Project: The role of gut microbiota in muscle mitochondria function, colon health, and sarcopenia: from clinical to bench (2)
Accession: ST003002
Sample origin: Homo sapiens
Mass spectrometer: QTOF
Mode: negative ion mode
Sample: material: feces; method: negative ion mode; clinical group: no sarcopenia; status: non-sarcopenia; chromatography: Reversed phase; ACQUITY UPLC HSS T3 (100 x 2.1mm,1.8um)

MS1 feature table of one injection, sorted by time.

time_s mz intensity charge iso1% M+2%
92 541.212 3.5e2 - - -
92 216.887 3.1e2 - - -
92 129.056 2.8e2 - - -
93 251.863 1.2e3 - - -
93 138.056 9.4e2 - - -
93 271.939 5.1e2 - - -
93 331.960 4.0e2 - - -
93 110.984 3.6e2 - - -
93 219.880 3.6e2 - - -
93 681.270 2.4e2 - - -
93 202.860 6.6e2 - - -
93 108.046 4.7e2 - - -
93 770.121 3.8e2 - - -
93 279.108 2.8e2 - - -
94 200.863 9.4e2 - - -
94 275.906 6.1e2 - - -
94 147.067 5.1e2 - - -
94 191.055 3.9e2 - - -
94 101.025 3.3e2 - - -
94 305.087 2.9e2 - - -
95 782.299 3.4e2 - - -
95 197.031 7.4e2 - - -
95 378.917 4.1e2 - - -
95 189.040 3.4e2 - - -
95 146.938 3.0e2 - - -
95 818.275 2.4e2 - - -
96 170.884 6.8e2 - - -
96 223.847 5.4e2 - - -
96 222.952 5.6e2 - - -
97 203.886 5.0e2 - - -
97 384.934 3.4e2 - - -
97 198.907 3.3e2 - - -
97 59.015 3.0e2 - - -
99 124.891 4.8e2 - - -
99 195.906 3.4e2 - - -
99 209.949 9.9e2 - - -
99 165.913 8.0e2 - - -
99 201.889 7.1e2 - - -
99 121.923 3.9e2 - - -
99 180.831 2.6e2 - - -
99 227.931 2.5e2 - - -
100 621.249 5.2e2 - - -
100 379.160 3.5e2 - - -
100 189.858 6.1e2 - - -
100 192.958 6.1e2 - - -
100 173.082 5.2e2 - - -
100 979.324 3.6e2 - - -
100 746.105 2.9e2 - - -
101 245.895 4.8e2 - - -
101 457.191 4.6e2 - - -
101 139.873 3.5e2 - - -
101 521.189 3.0e2 - - -
101 181.839 3.4e2 - - -
101 254.949 3.1e2 - - -
102 167.882 3.5e2 - - -
102 197.903 5.4e2 - - -
102 130.943 4.2e2 - - -
102 232.975 3.7e2 - - -
102 157.863 3.7e2 - - -
103 141.017 4.0e2 - - -
103 184.884 3.9e2 - - -
103 165.042 3.1e2 - - -
103 87.926 2.9e2 - - -
104 219.978 8.7e2 - - -
104 277.897 5.6e2 - - -
104 135.045 3.3e2 - - -
104 243.917 1.0e3 - - -
104 158.847 4.0e2 - - -
104 59.015 3.4e2 - - -
105 241.920 1.2e3 - - -
105 267.938 4.5e2 - - -
105 555.159 8.2e2 - - -
105 279.895 5.4e2 - - -
105 195.906 2.9e2 - - -
106 943.347 5.0e2 - - -
106 495.166 6.1e2 - - -
107 337.150 4.4e2 - - -
107 115.040 4.2e2 - - -
107 270.941 2.8e2 - - -
108 222.030 6.1e2 - - -
108 289.942 4.9e2 - - -
108 306.911 4.5e2 - - -
108 288.937 4.3e2 - - -
108 123.902 4.2e2 - - -
108 784.321 9.7e2 1 31 -
108 412.014 9.0e2 - - -
108 330.131 8.0e2 - - -
108 309.991 7.8e2 - - -
108 249.050 6.8e2 - - -
108 324.913 6.2e2 - - -
108 414.011 6.0e2 - - -
108 365.920 5.8e2 - - -
108 480.028 5.3e2 - - -
108 601.269 4.9e2 - - -
108 254.975 4.8e2 - - -
108 622.270 4.5e2 - - -
108 95.051 4.2e2 - - -
108 494.171 3.6e2 - - -
108 223.840 3.0e2 - - -
108 499.201 3.0e2 - - -
108 316.963 2.5e2 - - -
109 334.035 1.0e3 - - -
109 97.066 1.0e3 - - -
109 763.321 7.8e2 1 44 -
109 284.021 7.3e2 - - -
109 103.056 6.7e2 - - -
109 326.910 6.0e2 - - -
109 304.035 5.8e2 - - -
109 307.009 4.2e2 - - -
109 309.131 1.1e3 - - -
109 263.020 7.1e2 - - -
109 301.060 5.1e2 - - -
109 385.117 5.0e2 - - -
109 396.045 4.5e2 - - -
109 287.150 4.5e2 - - -
109 451.056 4.4e2 - - -
109 388.091 4.1e2 - - -
109 141.057 3.8e2 - - -
109 233.976 3.2e2 - - -
110 228.049 1.1e3 - - -
110 307.907 9.5e2 - - -
110 418.092 7.5e2 - - -
110 1038.369 5.5e2 - - -
110 268.945 5.4e2 - - -
110 258.019 4.7e2 - - -
110 330.931 3.9e2 - - -
110 376.046 3.3e2 - - -
110 502.150 3.1e2 - - -
110 436.058 3.1e2 - - -
110 225.075 1.1e3 - - -
110 363.924 8.9e2 - - -
110 201.029 8.5e2 - - -
110 394.048 8.4e2 - - -
110 327.955 6.8e2 - - -
110 333.120 5.4e2 - - -
110 312.965 4.5e2 - - -
111 1037.367 1.1e3 - - -
111 844.291 1.1e3 1 36 -
111 1064.383 6.6e2 - - -
111 1039.366 5.5e2 - - -
111 108.020 5.3e2 - - -
111 295.962 3.7e2 - - -
112 879.262 8.0e2 - - -
112 718.214 3.7e2 - - -
113 657.219 1.2e3 - - -
113 241.082 6.4e2 - - -
113 173.082 5.5e2 - - -
113 457.192 3.3e2 - - -
113 277.060 2.8e2 - - -
114 220.846 2.3e2 - - -
114 156.103 5.3e2 - - -
114 184.885 3.7e2 - - -
114 167.909 3.4e2 - - -
114 201.124 3.0e2 - - -
114 514.892 2.6e2 - - -
115 533.149 3.3e2 - - -
115 186.883 3.1e2 - - -
115 198.907 2.6e2 - - -
116 243.897 7.2e2 - - -
116 245.895 4.0e2 - - -
116 267.940 3.1e2 - - -
116 167.882 2.8e2 - - -
116 559.223 4.8e2 - - -
117 499.202 9.2e2 - - -
117 311.076 3.3e2 - - -
117 147.033 6.8e2 - - -
117 658.221 3.1e2 - - -
118 379.057 4.8e2 - - -
118 305.087 4.0e2 - - -
118 180.832 3.1e2 - - -
118 195.933 2.7e2 - - -
119 358.078 9.0e2 - - -
119 115.040 4.0e2 - - -
119 160.811 3.5e2 - - -
120 1064.383 3.5e2 - - -
120 139.873 2.9e2 - - -
120 1039.368 3.0e2 - - -
121 232.029 3.8e2 - - -
121 359.073 3.3e2 - - -
121 158.082 5.7e2 - - -
121 250.982 3.1e2 - - -
122 257.896 6.9e2 - - -
122 291.876 6.0e2 - - -
122 293.874 5.7e2 - - -
122 113.025 5.2e2 - - -
122 255.899 9.3e2 - - -
122 180.831 2.8e2 - - -
123 333.075 6.6e2 - - -
123 259.129 4.2e2 - - -
123 902.332 9.5e2 - - -
123 306.990 3.1e2 - - -
124 178.834 9.6e2 - - -
124 937.305 6.3e2 - - -
124 655.220 4.1e2 - - -
124 393.893 3.2e2 - - -
124 181.838 2.6e2 - - -
125 903.336 3.8e2 - - -
125 192.066 3.7e2 - - -
125 121.923 3.7e2 - - -
125 983.990 3.0e2 - - -
